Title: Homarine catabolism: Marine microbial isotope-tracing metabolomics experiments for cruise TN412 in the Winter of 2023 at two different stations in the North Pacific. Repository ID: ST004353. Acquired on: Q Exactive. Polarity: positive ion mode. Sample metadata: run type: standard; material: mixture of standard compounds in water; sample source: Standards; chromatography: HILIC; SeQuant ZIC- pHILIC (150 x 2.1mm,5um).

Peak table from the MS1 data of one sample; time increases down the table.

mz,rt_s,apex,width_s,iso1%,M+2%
102.034,1055,9.4e4,20,-,-
98.978,1055,3.5e4,35,-,-
542.941,1056,3.0e4,28,-,-
90.526,1058,8.3e4,55,-,-
140.004,1062,3.3e5,12,-,-
93.022,1065,8.3e4,19,-,-
75.056,1066,2.7e5,118,-,-
95.050,1067,2.0e5,17,-,-
118.035,1067,1.8e5,110,-,-
312.113,1068,4.0e4,27,-,-
104.071,1069,3.1e5,26,-,-
96.089,1069,8.7e4,188,-,-
415.982,1071,3.3e4,55,-,-
77.039,1072,7.6e4,41,-,-
113.110,1072,4.8e4,19,-,-
140.004,1074,3.0e5,9,-,-
95.050,1076,2.4e5,8,-,-
62.061,1077,2.3e5,26,-,-
113.109,1081,4.0e4,5,-,-
163.076,1082,3.2e4,39,-,-
112.062,1083,5.0e4,13,-,-
142.996,1083,3.2e4,42,-,-
102.022,1084,2.9e5,156,-,-
497.919,1084,3.0e4,31,-,-
95.050,1085,2.2e5,8,-,-
502.915,1087,3.0e4,44,-,-
101.026,1088,2.1e5,3,-,-
95.050,1089,1.9e5,9,-,-
113.109,1089,4.5e4,10,-,-
213.973,1090,3.4e4,30,-,-
239.985,1092,4.7e4,81,-,-
414.981,1093,6.1e4,179,-,-
238.988,1094,5.5e4,70,-,-
94.546,1095,1.3e5,24,-,-
83.038,1095,6.8e4,14,-,-
105.045,1097,4.4e4,38,-,-
61.040,1099,3.6e5,4,-,-
158.015,1100,3.4e5,304,-,-
73.533,1100,6.6e4,25,-,-
113.110,1100,4.5e4,52,-,-
95.050,1101,2.2e5,9,-,-
125.020,1101,8.0e4,240,-,-
134.999,1101,6.1e4,130,-,-
116.989,1102,7.8e4,54,-,-
140.004,1103,3.1e5,28,-,-
92.037,1103,2.9e5,69,-,-
95.050,1106,2.1e5,4,-,-
77.039,1107,6.7e4,20,-,-
98.978,1108,3.1e4,24,-,-
104.071,1109,2.9e5,13,-,-
503.913,1110,3.4e4,50,-,-
319.115,1110,3.3e4,31,-,-
144.052,1110,3.1e4,61,-,-
140.004,1112,2.9e5,15,-,-
118.087,1115,3.2e5,95,-,-
118.035,1115,2.0e5,89,-,-
112.051,1115,3.1e4,67,-,-
99.532,1116,8.3e4,280,-,-
101.985,1116,6.5e4,184,-,-
94.546,1119,1.4e5,25,-,-
84.081,1119,9.2e4,22,-,-
147.113,1123,3.3e5,19,9,-
102.022,1123,2.7e5,19,-,-
130.086,1123,2.0e5,19,-,-
210.109,1123,6.8e4,16,-,-
353.936,1123,3.3e4,25,-,-
95.050,1124,2.2e5,6,-,-
83.018,1127,5.1e4,59,-,-
84.056,1128,9.0e4,102,-,-
98.978,1129,3.3e4,22,-,-
84.012,1130,3.6e5,140,-,-
140.004,1130,3.0e5,26,-,-
95.050,1131,2.1e5,6,-,-
77.039,1131,7.4e4,33,-,-
61.049,1131,3.4e4,31,-,-
101.028,1134,3.8e4,6,-,-
104.071,1136,2.8e5,10,-,-
95.050,1136,2.1e5,6,-,-
83.038,1136,8.1e4,13,-,-
102.022,1140,2.8e5,7,-,-
98.072,1140,1.9e5,130,-,-
94.546,1142,1.4e5,9,-,-
75.056,1144,2.7e5,43,-,-
416.979,1144,3.5e4,31,-,-
153.091,1144,3.0e4,14,-,-
274.960,1145,1.0e5,12,-,-
111.040,1145,9.7e4,134,-,-
320.929,1145,4.9e4,10,-,-
95.050,1146,2.2e5,14,-,-
448.952,1146,5.1e4,10,-,-
262.888,1146,4.6e4,10,-,-
441.913,1146,4.0e4,8,-,-
344.929,1147,9.4e4,14,-,-
321.913,1147,5.1e4,12,-,-
360.907,1147,4.6e4,10,-,-
303.902,1148,1.8e5,11,-,-
319.880,1148,3.2e4,12,-,-
116.017,1149,8.1e4,153,-,-
91.055,1152,8.8e4,252,-,-
113.109,1154,4.2e4,10,-,-
104.071,1157,2.8e5,19,-,-
113.109,1157,3.8e4,7,-,-
95.050,1159,2.5e5,11,-,-
135.102,1159,5.3e4,114,-,-
85.077,1161,6.2e4,8,-,-
75.056,1162,2.7e5,13,-,-
140.997,1164,8.9e4,273,-,-
329.965,1165,3.4e4,39,-,-
113.109,1165,3.3e4,10,-,-
104.071,1167,2.8e5,24,-,-
130.098,1167,4.3e4,19,-,-
95.050,1168,1.9e5,5,-,-
176.116,1169,4.7e4,26,-,-
158.093,1169,3.3e4,17,-,-
140.004,1170,2.9e5,31,-,-
219.109,1170,4.0e4,17,-,-
367.094,1171,6.8e4,37,-,-
113.110,1171,4.9e4,29,-,-
238.115,1172,5.5e4,16,-,-
233.981,1173,6.6e4,220,-,-
101.028,1175,4.8e4,48,-,-
83.039,1175,3.7e4,13,-,-
158.015,1177,3.2e5,193,-,-
134.999,1177,6.4e4,22,-,-
94.546,1178,1.4e5,72,-,-
99.056,1179,5.3e4,149,-,-
77.039,1181,6.7e4,55,-,-
102.022,1182,2.7e5,24,-,-
60.065,1186,8.8e4,54,-,-
499.952,1186,3.0e4,35,-,-
309.041,1189,4.4e4,53,-,-
118.087,1189,3.3e5,11,-,-
104.071,1189,2.8e5,20,-,-
83.537,1189,7.4e4,188,-,-
337.899,1192,3.3e4,17,-,-
140.004,1193,2.7e5,21,-,-
400.896,1193,3.5e4,12,-,-
124.051,1194,3.1e4,11,-,-
102.034,1195,1.1e5,102,-,-
83.038,1195,5.7e4,6,-,-
85.077,1196,2.4e5,6,-,-
103.087,1196,1.4e5,6,-,-
116.989,1196,5.2e4,9,-,-
74.061,1198,1.8e5,39,-,-
83.061,1199,3.0e5,200,6,-
79.019,1201,3.4e4,23,-,-
92.038,1202,2.2e5,128,-,-
140.004,1203,2.6e5,6,-,-
85.077,1206,2.2e5,4,-,-
83.061,1209,3.3e5,11,-,-
138.066,1209,3.9e4,18,-,-
140.004,1210,2.7e5,10,-,-
103.087,1213,8.6e4,6,-,-
201.039,1213,7.1e4,301,-,-
113.110,1213,4.4e4,28,-,-
102.022,1215,2.6e5,30,-,-
73.077,1215,8.6e4,10,-,-
87.092,1215,5.2e4,8,-,-
95.050,1215,2.4e5,24,8,-
100.113,1215,5.9e4,200,-,-
115.095,1215,3.6e4,23,-,-
104.071,1216,2.7e5,15,-,-
73.533,1216,5.0e4,53,-,-
111.092,1216,5.0e4,15,-,-
81.045,1217,3.6e4,64,-,-
111.040,1218,1.0e5,189,-,-
140.004,1219,2.7e5,19,-,-
496.918,1219,5.6e4,14,-,-
118.087,1221,3.1e5,65,-,-
101.071,1221,1.1e5,48,-,-
99.056,1221,9.7e4,90,-,-
119.082,1221,5.9e4,9,-,-
124.051,1222,3.3e4,34,-,-
166.098,1222,3.1e4,36,-,-
85.077,1223,2.8e5,9,-,-
74.061,1223,2.6e5,92,-,-
122.072,1223,9.6e4,58,-,-
69.045,1223,3.4e4,49,-,-
140.082,1224,8.3e4,35,-,-
232.984,1224,5.5e4,56,-,-
113.109,1225,4.5e4,9,-,-
83.061,1226,2.7e5,37,-,-
110.072,1226,1.1e5,53,-,-
149.082,1226,3.7e4,36,-,-
103.087,1227,1.1e5,13,-,-
136.087,1228,3.4e4,48,-,-
125.071,1230,7.6e4,55,-,-
87.056,1230,6.3e4,48,-,-
137.082,1231,4.3e4,37,-,-
102.022,1232,2.7e5,18,-,-
279.002,1233,3.0e4,141,-,-
85.077,1235,1.9e5,4,-,-
94.546,1235,1.3e5,34,-,-
103.087,1235,9.2e4,5,-,-
163.076,1235,3.4e4,124,-,-
104.071,1239,2.7e5,90,-,-
95.050,1242,2.5e5,23,-,-
103.087,1243,6.5e4,8,-,-
71.030,1243,3.2e4,25,-,-
143.040,1245,7.4e4,168,-,-
